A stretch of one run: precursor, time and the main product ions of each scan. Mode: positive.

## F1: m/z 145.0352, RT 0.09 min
#peak_mz, height
56.9653, 4.9
84.9598, 100.0
85.9631, 2.1
97.0077, 7.1
102.9702, 31.3
104.0086, 1.3
116.0015, 1.5
120.9808, 21.0
121.9660, 6.9
122.0192, 80.7
125.9862, 1.4
134.0124, 2.0
135.0078, 1.5
138.9917, 3.5

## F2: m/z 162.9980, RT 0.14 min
#peak_mz, height
55.9349, 2.9
80.9451, 10.1
84.9598, 49.1
90.9478, 1.6
98.9556, 4.5
102.9702, 13.9
105.0337, 1.5
108.9586, 1.1
115.9703, 1.5
116.0017, 1.6
116.9661, 50.8
116.9974, 1.1
117.9662, 1.5
117.9797, 3.0
120.9807, 9.9
134.0125, 4.7
135.0079, 1.5
138.9856, 4.7
139.9821, 100.0
140.0298, 22.2
140.9828, 3.4
143.9971, 3.4

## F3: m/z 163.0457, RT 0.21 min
#peak_mz, height
80.9453, 8.2
84.9598, 72.8
98.9555, 3.9
100.0243, 18.6
102.9703, 21.0
105.0334, 3.8
115.9700, 3.1
116.0017, 3.3
116.9661, 52.4
118.0348, 12.1
119.9750, 3.1
120.9808, 13.9
132.9570, 3.3
133.9644, 3.8
134.0128, 6.0
138.9861, 4.1
139.9821, 100.0
140.0297, 19.5
140.9818, 5.9
143.9970, 4.0
146.0301, 5.8
163.0460, 10.1

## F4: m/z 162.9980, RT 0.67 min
#peak_mz, height
55.9348, 1.3
56.9653, 1.5
80.9452, 12.1
84.9598, 42.0
90.9476, 1.1
97.9915, 1.0
98.9556, 4.3
102.9701, 13.0
105.0333, 2.6
115.9700, 3.5
116.9661, 56.5
117.9660, 1.6
117.9794, 1.1
120.9809, 10.3
122.0189, 1.0
134.0126, 4.5
135.0079, 2.6
138.9859, 3.4
139.9821, 100.0
140.0297, 23.2
140.9826, 4.6
143.9962, 1.4

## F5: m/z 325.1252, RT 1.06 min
#peak_mz, height
65.0456, 4.7
118.1197, 5.6
120.0808, 11.9
131.0813, 5.2
139.0141, 4.9
166.0861, 12.3
246.2346, 6.5
250.0805, 7.6
298.6980, 6.6
325.1257, 100.0

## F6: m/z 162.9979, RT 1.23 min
#peak_mz, height
55.9349, 1.2
56.9653, 1.3
61.0110, 7.2
69.0339, 1.2
75.0266, 5.5
80.9452, 14.2
84.9598, 43.1
90.9476, 1.3
98.9555, 4.6
102.9702, 13.7
105.0334, 4.5
113.9637, 1.2
115.9700, 3.0
116.9661, 59.6
120.9808, 9.5
134.0124, 5.1
135.0077, 3.0
138.9861, 3.0
139.9821, 100.0
140.0298, 19.7
140.9818, 5.3
143.9969, 2.8

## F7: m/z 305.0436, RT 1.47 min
#peak_mz, height
226.8545, 4.1
238.0384, 7.0
246.0071, 4.5
253.8800, 6.5
256.0484, 8.4
264.0174, 58.1
282.0284, 100.0
295.1367, 4.2

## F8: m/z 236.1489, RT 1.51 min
#peak_mz, height
55.9349, 30.2
64.9090, 5.6
84.9598, 7.8
125.0186, 7.6
149.0183, 31.8
162.0551, 40.1
169.9323, 12.0
183.9119, 12.5
201.9224, 27.3
203.9384, 10.8
208.0605, 7.4
213.9224, 100.0
231.9340, 11.0

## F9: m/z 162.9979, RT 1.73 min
#peak_mz, height
56.9653, 1.5
80.9452, 10.2
84.9598, 40.8
90.9479, 1.0
98.9553, 4.4
102.9702, 12.4
105.0333, 3.8
115.9701, 1.0
116.9661, 50.5
117.9664, 1.4
120.9806, 8.5
134.0127, 1.3
135.0073, 1.1
138.9863, 3.0
139.9821, 100.0
140.0298, 18.6
140.9816, 4.6
143.9967, 3.1

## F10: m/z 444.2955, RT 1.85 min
#peak_mz, height
64.8965, 5.0
92.8724, 5.4
99.9968, 5.6
174.1141, 5.8
186.1577, 6.7
223.2116, 5.5
309.1847, 10.4
327.1944, 13.5
345.2037, 6.3
363.2171, 9.8
381.2271, 100.0

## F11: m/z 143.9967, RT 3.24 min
#peak_mz, height
56.9653, 11.1
60.9580, 1.4
70.0127, 5.2
79.0180, 41.0
84.9598, 100.0
88.0232, 38.0
97.0076, 5.1
97.0286, 3.2
98.0963, 1.4
102.9702, 31.4
116.0019, 2.7
120.0235, 9.5
120.9808, 19.8
121.9660, 6.8
122.0192, 45.3
134.0125, 4.1
138.9912, 2.5
143.9973, 2.4

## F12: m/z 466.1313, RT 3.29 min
#peak_mz, height
81.0701, 3.2
86.0966, 1.7
99.0801, 1.9
109.1013, 1.5
200.0591, 1.9
224.0596, 1.7
236.0596, 8.4
238.0749, 1.4
254.0697, 36.3
255.0737, 1.5
272.0804, 4.8
287.1995, 1.8
315.2309, 1.6
343.1327, 32.7
344.1364, 3.4
361.1435, 100.0
362.1486, 9.7
379.1542, 35.4
380.1568, 3.7
411.2919, 1.8
429.3026, 1.4
443.1141, 2.9

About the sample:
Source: Rattus norvegicus
MS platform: maXis
Study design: Fecal metabolomics of male F344 rats fed a control diet or a prebiotic Test diet, sampled at postnatal days 70 and 91. Some rats were exposed to inescapable tail shock stress before the second sampling. The study asks whether diet and stress change the fecal metabolome.
This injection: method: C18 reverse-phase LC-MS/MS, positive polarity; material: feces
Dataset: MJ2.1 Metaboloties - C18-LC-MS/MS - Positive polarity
